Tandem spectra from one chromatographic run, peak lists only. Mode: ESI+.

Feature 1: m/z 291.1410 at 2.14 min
157.0429:6 191.0811:6 211.1323:8 229.1322:11 245.0915:11 245.1316:10 246.1122:7 247.1070:7 247.1429:19 263.1041:8 263.1389:7 273.0925:41 273.1227:61 291.1368:999

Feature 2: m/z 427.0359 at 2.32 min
212.0551:31 213.0866:24 241.1179:33 244.0811:41 257.0764:31 269.1127:720 270.1165:49 271.1282:288 272.1325:23 283.1281:30 285.1076:54 299.1232:125 300.1303:57 427.0351:999

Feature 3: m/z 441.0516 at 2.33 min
226.0706:34 227.1020:28 241.1173:30 253.1179:30 258.0964:45 271.0916:44 283.1281:776 284.1316:40 285.1437:364 297.1439:39 299.1230:71 313.1387:129 314.1458:59 441.0505:999

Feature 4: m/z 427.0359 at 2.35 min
212.0551:28 241.1179:33 244.0811:42 253.1179:26 257.0766:30 269.1128:714 270.1161:74 271.1284:280 272.1321:33 283.1283:29 285.1078:57 299.1232:124 300.1303:66 427.0353:999

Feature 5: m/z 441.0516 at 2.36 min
226.0709:31 227.1021:34 241.1180:38 253.1177:31 258.0965:42 267.1337:29 271.0924:44 283.1282:821 285.1437:376 297.1450:37 299.1233:78 313.1385:142 314.1469:47 441.0505:999

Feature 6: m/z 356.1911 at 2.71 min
133.0069:638 157.9395:617 209.9104:613 313.1018:624 333.1191:999

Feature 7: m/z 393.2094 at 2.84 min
347.1658:7 393.2093:999

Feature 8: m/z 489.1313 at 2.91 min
277.0952:14 365.1472:24 409.1735:365 410.1769:45 489.1299:999

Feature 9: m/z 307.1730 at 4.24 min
185.1361:999 186.1394:86 198.0313:47 307.1727:744

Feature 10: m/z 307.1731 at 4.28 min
164.0704:61 185.1361:999 186.1395:77 307.1728:838

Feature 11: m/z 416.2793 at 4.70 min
138.1267:25 177.1513:46 178.1584:29 188.1429:25 190.1586:150 218.1894:32 259.1317:37 274.2159:312 372.2880:27 380.2570:88 398.2680:783 416.2832:999

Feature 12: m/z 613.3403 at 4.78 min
612.3646:130 613.3381:999

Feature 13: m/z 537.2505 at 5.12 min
127.9428:12 149.0964:16 151.0753:20 156.1018:30 161.0956:17 173.0952:16 191.1069:20 205.0857:17 221.1178:15 241.1217:14 331.1987:18 412.1845:15 519.1909:38 537.2471:999

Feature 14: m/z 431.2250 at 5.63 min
135.0806:419 339.1588:396 351.1736:512 357.1695:567 367.1607:497 367.1909:618 371.1865:435 385.1594:610 385.1994:407 395.1847:466 399.1452:416 399.1879:553 413.1582:591 413.2002:999

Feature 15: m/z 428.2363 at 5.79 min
409.2320:232 410.2263:999 411.2290:162 428.2383:50

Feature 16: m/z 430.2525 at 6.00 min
252.1591:11 290.1323:11 392.2786:49 393.2818:39 394.2870:6 430.2531:999

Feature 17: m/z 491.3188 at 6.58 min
201.1240:5 429.2812:5 491.3208:999

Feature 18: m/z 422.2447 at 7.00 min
354.2426:44 390.2180:999

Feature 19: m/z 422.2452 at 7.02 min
354.2415:50 390.2183:999 391.2212:135 422.2467:201

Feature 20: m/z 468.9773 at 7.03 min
169.0128:57 174.0672:124 175.0749:50 186.0155:19 300.9713:10 324.0625:6 326.9506:12 342.0725:13 468.9767:999

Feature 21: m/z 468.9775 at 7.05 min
169.0128:53 174.0671:114 175.0748:49 186.0155:15 300.9716:10 324.0613:7 326.9503:10 342.0717:11 468.9766:999

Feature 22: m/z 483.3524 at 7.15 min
482.2569:41 483.1986:393 483.2588:999 483.3183:101

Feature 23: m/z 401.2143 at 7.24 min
383.1830:8 383.2228:9 401.2139:999

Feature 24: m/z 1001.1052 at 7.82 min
347.0944:65 363.0890:79 519.1643:84 547.2491:299 549.2645:72 559.1965:38 709.3018:999 711.3190:254 837.2141:36

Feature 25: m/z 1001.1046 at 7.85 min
347.0943:63 363.0883:71 519.1668:62 546.1874:38 547.2490:255 549.2650:65 639.2602:35 709.3013:999 709.4648:31 711.3169:242 837.2080:44

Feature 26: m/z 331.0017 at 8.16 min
98.9836:999 116.9942:73 174.9916:87 176.9885:165

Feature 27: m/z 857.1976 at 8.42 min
184.0722:41 347.0939:77 365.1044:75 421.1299:44 519.1667:57 531.2540:347 533.2690:95 559.2011:44 599.2269:42 693.3063:999 695.3222:305

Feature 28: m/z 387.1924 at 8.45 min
175.0149:137 231.0778:88 261.0724:73 275.0672:126 331.1295:999 369.2068:57 369.2419:37

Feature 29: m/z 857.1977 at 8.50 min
347.0935:75 363.0887:40 365.1040:33 519.1663:56 531.2546:314 532.2573:95 533.2693:81 559.1967:45 599.2294:34 693.3068:999 693.4564:31 694.3098:314 695.3220:275 696.3251:96

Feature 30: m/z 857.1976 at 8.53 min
347.0931:87 363.0886:36 365.1041:42 421.1297:42 519.1650:68 531.2543:297 532.2568:95 533.2688:80 534.2686:31 559.1995:35 693.3066:999 694.3096:406 695.3221:254 696.3248:88

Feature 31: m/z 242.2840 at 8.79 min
242.1095:15 242.2837:999

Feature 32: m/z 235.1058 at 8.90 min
111.0531:187 151.0385:481 152.0418:16 235.1054:999

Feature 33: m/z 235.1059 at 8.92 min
111.0531:172 151.0384:469 235.1054:999

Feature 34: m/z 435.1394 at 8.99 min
109.1005:33 121.1001:35 133.1006:34 229.0302:42 271.0767:36 351.0681:36 369.0823:51 371.0952:32 389.1067:232 394.1093:109 407.1174:856 412.1226:999 430.1336:593 435.1409:125

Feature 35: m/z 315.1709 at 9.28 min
114.9610:47 153.1021:44 154.1082:516 155.1119:39 170.0854:942 171.0889:69 186.1646:42 315.1705:999

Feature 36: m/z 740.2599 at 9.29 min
104.1061:33 132.1015:114 192.1227:46 400.2305:73 440.2604:56 480.2919:46 574.3713:999 575.3752:570 576.3817:531 577.3915:125 578.3912:93 612.3429:55 740.2518:56

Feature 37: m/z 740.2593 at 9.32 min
132.1014:33 320.1697:32 400.2305:84 574.3709:999 575.3744:310 576.3826:431 577.3868:97 578.3921:95 612.3447:60

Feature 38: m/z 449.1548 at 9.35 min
145.1008:33 243.0459:46 257.0612:32 271.0771:34 365.0851:34 383.0949:43 403.1219:237 408.1270:115 421.1326:696 426.1378:999 444.1487:661 449.1530:120

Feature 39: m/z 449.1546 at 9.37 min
243.0463:36 257.0625:36 271.0772:41 365.0864:41 383.0959:50 385.1103:31 403.1222:223 408.1265:114 421.1330:719 426.1384:999 444.1493:647 449.1530:137

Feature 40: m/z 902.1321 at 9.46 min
132.1015:104 190.1069:71 320.1687:86 400.2315:113 494.3111:79 572.3559:923 574.3705:999 576.3814:212 608.3320:58 610.3376:84 612.3434:53 736.2490:63 738.2479:98 740.2579:56

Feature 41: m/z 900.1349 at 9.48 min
132.1014:106 190.1068:80 320.1689:67 360.2006:46 400.2318:70 494.3100:77 572.3561:999 573.3627:82 574.3717:929 576.3870:85 608.3334:100 610.3471:73 736.2436:86 738.2598:64

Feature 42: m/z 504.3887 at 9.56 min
176.9917:10 195.0023:204 311.2569:69 313.2728:16 341.2675:14 413.2911:6 504.3881:999

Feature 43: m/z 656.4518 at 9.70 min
73.0280:12 79.0537:14 81.0693:12 91.0537:18 93.0694:19 101.0593:14 104.1067:18 105.0694:12 107.0849:12 117.0694:13 119.0851:15 131.0851:15 192.1221:17 656.4500:999

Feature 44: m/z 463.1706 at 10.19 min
135.1158:34 139.1113:41 145.1004:30 159.1158:36 381.1171:41 397.1119:153 415.1208:37 417.1372:290 422.1456:37 435.1483:999 440.1535:393 445.2693:33 458.1644:261

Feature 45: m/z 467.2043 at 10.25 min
198.9643:411 242.9540:326 311.0893:533 312.0924:60 355.0789:999 356.0822:130 467.2037:986

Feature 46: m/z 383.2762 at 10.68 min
382.1207:38 382.3323:7 382.4409:7 383.1282:525 383.2755:999

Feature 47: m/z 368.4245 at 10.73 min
324.3254:5 368.4244:999

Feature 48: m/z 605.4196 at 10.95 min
459.2166:46 545.2531:999 546.2565:110 573.2478:213 605.4209:91

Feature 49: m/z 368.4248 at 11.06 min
368.1102:57 368.4239:999

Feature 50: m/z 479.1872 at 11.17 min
191.0360:179 260.1065:226 261.1140:252 274.1220:476 275.1297:276 288.1373:161 315.1616:77 316.1687:197 355.0862:75 395.1166:88 451.1643:337 456.1694:302 474.1804:999 479.1865:176

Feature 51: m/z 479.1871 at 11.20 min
191.0361:187 260.1064:289 261.1143:248 273.1153:81 274.1220:560 275.1297:251 288.1373:149 316.1687:213 355.0867:87 395.1184:93 451.1649:376 456.1700:331 474.1807:999 479.1862:173

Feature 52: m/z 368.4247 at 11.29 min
367.1039:29 368.1097:87 368.4237:999

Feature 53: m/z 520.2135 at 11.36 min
121.9865:129 164.9148:82 222.9586:89 264.2683:140 313.7523:87 333.7236:83 363.8263:90 378.4461:88 405.2054:102 433.2009:999 435.6514:86 435.9052:83 474.5450:93 505.2200:91

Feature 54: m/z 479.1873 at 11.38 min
191.0362:158 246.0907:408 247.0987:170 260.1063:674 261.1139:280 274.1220:556 275.1295:183 316.1684:290 339.0549:175 395.1170:169 451.1645:682 456.1697:361 474.1805:999 479.1855:200

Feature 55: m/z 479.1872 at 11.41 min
232.0753:192 246.0908:483 260.1064:633 261.1140:267 274.1220:508 275.1299:163 316.1688:294 327.0550:181 339.0543:203 395.1174:219 451.1643:773 456.1702:327 474.1804:999 479.1851:204

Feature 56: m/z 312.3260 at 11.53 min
87.0437:8 312.3256:999

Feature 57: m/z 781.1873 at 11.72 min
62.0688:20 111.1464:20 111.9941:20 143.0510:19 262.0157:21 336.9501:21 365.7479:21 370.6633:21 410.0322:19 484.2881:20 619.7543:19 728.1993:21 775.2582:22 781.1840:999

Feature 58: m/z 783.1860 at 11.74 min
50.9896:33 133.9097:37 180.1609:43 217.9600:35 243.9339:40 273.1487:35 452.8299:56 753.0714:39 759.0059:50 783.1841:999

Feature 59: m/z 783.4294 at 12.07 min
270.9850:121 273.1791:86 329.0268:47 555.2189:999 556.2218:210 783.4269:458

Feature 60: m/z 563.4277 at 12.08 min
311.1455:123 312.1490:10 563.4268:999

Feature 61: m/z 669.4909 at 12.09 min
54.0673:35 57.0850:34 66.9147:38 153.8692:38 192.8095:38 283.2640:193 284.2653:182 311.2929:122 312.2961:231 351.6736:39 445.2211:42 484.5061:42 504.7603:39 669.4894:999

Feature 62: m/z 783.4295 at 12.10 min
270.9849:98 273.1793:97 329.0270:50 555.2191:999 556.2230:215 783.4267:418

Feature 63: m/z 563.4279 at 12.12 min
58.9677:68 82.9443:192 83.0782:62 125.9351:63 133.1003:155 171.1166:59 173.1315:142 209.1318:113 213.2227:61 250.8955:65 263.1773:104 274.9660:66 471.3182:120 563.4227:999

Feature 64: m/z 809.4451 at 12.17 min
270.9847:159 273.1782:76 288.9937:49 299.1946:75 329.0261:86 555.2186:999 556.2161:44 581.2347:555 809.4404:748

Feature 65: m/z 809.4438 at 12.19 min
270.9846:175 273.1783:50 299.1939:87 329.0257:90 555.2185:999 556.2164:33 581.2343:596 809.4406:892

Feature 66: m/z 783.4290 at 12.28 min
270.9849:109 273.1791:91 329.0262:44 555.2189:999 556.2222:221 783.4265:458

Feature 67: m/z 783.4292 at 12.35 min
270.9850:107 273.1791:86 329.0269:50 555.2188:999 556.2219:231 783.4262:444

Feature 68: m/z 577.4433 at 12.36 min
75.0738:22 81.9751:19 89.9600:22 195.0971:45 321.1284:26 325.1602:101 383.2414:31 405.1220:21 405.2231:202 409.7158:27 447.3034:72 493.5864:21 567.1384:21 577.4479:999

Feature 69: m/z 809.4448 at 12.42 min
270.9847:160 273.1782:81 299.1953:98 329.0276:111 555.2180:999 581.2346:592 809.4412:936

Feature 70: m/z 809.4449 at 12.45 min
130.1632:34 270.9848:182 273.1795:74 299.1953:96 329.0269:121 555.2186:999 581.2346:563 709.4677:35 809.4421:759

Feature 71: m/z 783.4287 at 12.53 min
270.9848:101 273.1788:94 329.0265:45 555.2182:999 556.2217:181 783.4258:453

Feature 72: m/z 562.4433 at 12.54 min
55.0337:290 73.0479:303 88.0442:307 96.0675:277 108.0939:288 124.9537:451 133.0444:295 165.9865:280 174.9814:283 214.2174:336 237.0365:294 245.9280:316 320.2178:999

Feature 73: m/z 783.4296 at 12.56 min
270.9847:105 273.1794:91 329.0263:45 555.2189:999 556.2219:184 783.4271:476

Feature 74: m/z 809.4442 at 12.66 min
234.1698:35 270.9850:197 273.1791:40 288.9964:37 299.1944:67 313.2744:35 329.0268:54 407.1392:36 555.2184:999 555.7150:38 581.2350:631 734.6086:36 736.9553:37 809.4429:911

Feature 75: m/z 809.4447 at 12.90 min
95.8748:31 259.0488:31 270.9846:176 273.1792:67 288.9961:54 299.1956:94 329.0258:80 555.2192:999 581.2338:721 809.4414:713

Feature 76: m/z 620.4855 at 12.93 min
67.0816:31 81.1051:31 117.9862:33 128.9318:34 164.1266:34 167.0027:34 174.9596:37 181.7791:37 203.7617:33 348.2484:658 410.1396:32 524.0641:35 542.0281:41 620.4922:999

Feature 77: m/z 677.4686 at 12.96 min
128.0309:121 177.9142:56 211.0928:60 242.8659:86 397.1546:191 421.2658:60 435.2816:885 449.2937:90 460.5048:60 467.2336:558 537.3113:999 590.4761:251 607.3835:75 659.4839:154

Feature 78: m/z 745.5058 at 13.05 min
69.0443:999 119.1342:34 121.0081:37 166.0682:38 195.0992:103 294.3333:37 310.6906:40 317.9907:51 360.2127:37 457.2089:39 489.3551:157 499.5789:37 537.3091:71 607.3826:38

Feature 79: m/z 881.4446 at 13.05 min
270.9848:313 288.9931:54 321.1792:149 323.1956:179 329.0260:188 603.2183:999 605.2340:770 666.0536:40 881.4419:710

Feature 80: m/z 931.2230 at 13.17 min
78.1139:37 122.0776:35 158.0808:64 186.0676:32 191.2048:31 280.3191:32 376.9293:32 398.7451:34 421.1877:37 475.9569:35 815.1048:30 894.0037:33 911.3123:35 931.2202:999

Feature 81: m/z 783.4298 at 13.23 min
270.9852:101 273.1797:83 329.0266:50 555.2190:999 783.4272:476

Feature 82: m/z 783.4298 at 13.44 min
230.9926:32 270.9857:86 273.1792:98 285.2405:39 288.9947:41 307.2233:36 325.2342:104 329.0250:44 347.2166:89 555.2185:999 557.4156:416 783.4266:460

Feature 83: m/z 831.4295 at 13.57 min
270.9846:190 273.1800:65 288.9972:39 321.1785:137 329.0280:116 555.2184:999 556.2206:41 579.2165:55 603.2178:614 831.4257:785

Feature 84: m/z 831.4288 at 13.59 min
270.9850:181 273.1787:92 321.1780:120 329.0260:103 555.2185:999 556.2194:72 603.2189:679 604.2194:39 831.4266:773

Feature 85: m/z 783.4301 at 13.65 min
270.9856:81 273.1783:88 307.2256:32 325.2341:65 329.0286:45 347.2195:76 555.2191:999 557.4149:280 783.4265:430

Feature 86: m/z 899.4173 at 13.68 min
273.1805:72 288.9969:98 321.1793:110 345.0198:65 392.3037:63 508.8461:68 525.5386:75 555.2182:645 603.2181:542 675.1937:67 752.0460:66 820.6591:63 827.0010:61 831.4263:999

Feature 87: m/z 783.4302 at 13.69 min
270.9849:119 273.1804:86 285.2434:40 325.2321:46 347.2188:45 555.2188:999 557.4149:232 783.4249:421

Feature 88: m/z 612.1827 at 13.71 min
91.0569:435 167.0550:283 239.0943:521 241.0913:250 283.2624:177 285.0089:242 287.0090:162 299.0608:396 300.0613:166 301.0584:347 355.0689:589 356.0694:380 357.0671:999 420.9919:213

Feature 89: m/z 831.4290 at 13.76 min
270.9850:220 273.1795:88 288.9956:40 321.1779:128 329.0264:104 555.2184:999 556.2218:188 603.2183:664 604.2203:135 831.4262:768

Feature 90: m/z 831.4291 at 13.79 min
270.9851:223 273.1790:94 288.9967:44 321.1790:133 329.0269:101 555.2184:999 556.2207:109 603.2187:664 604.2226:87 831.4258:778

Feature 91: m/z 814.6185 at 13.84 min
95.0845:18 104.1064:56 108.1376:18 192.1222:54 244.3088:19 276.7204:18 320.1271:19 377.2148:19 486.3761:109 558.3795:79 560.8903:19 721.9362:18 740.8340:18 814.6154:999

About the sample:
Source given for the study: environmental samples
MS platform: LTQ Orbitrap Elite
Study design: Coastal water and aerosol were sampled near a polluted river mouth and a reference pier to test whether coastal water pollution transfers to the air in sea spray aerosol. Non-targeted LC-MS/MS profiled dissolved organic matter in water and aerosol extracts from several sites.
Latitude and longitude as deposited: 32.58 N, 117.13 W
Extract: PPL solid-phase extraction
Site: Imperial Beach
Method: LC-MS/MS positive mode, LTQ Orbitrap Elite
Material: seawater or river water
Setting: surf zone
Data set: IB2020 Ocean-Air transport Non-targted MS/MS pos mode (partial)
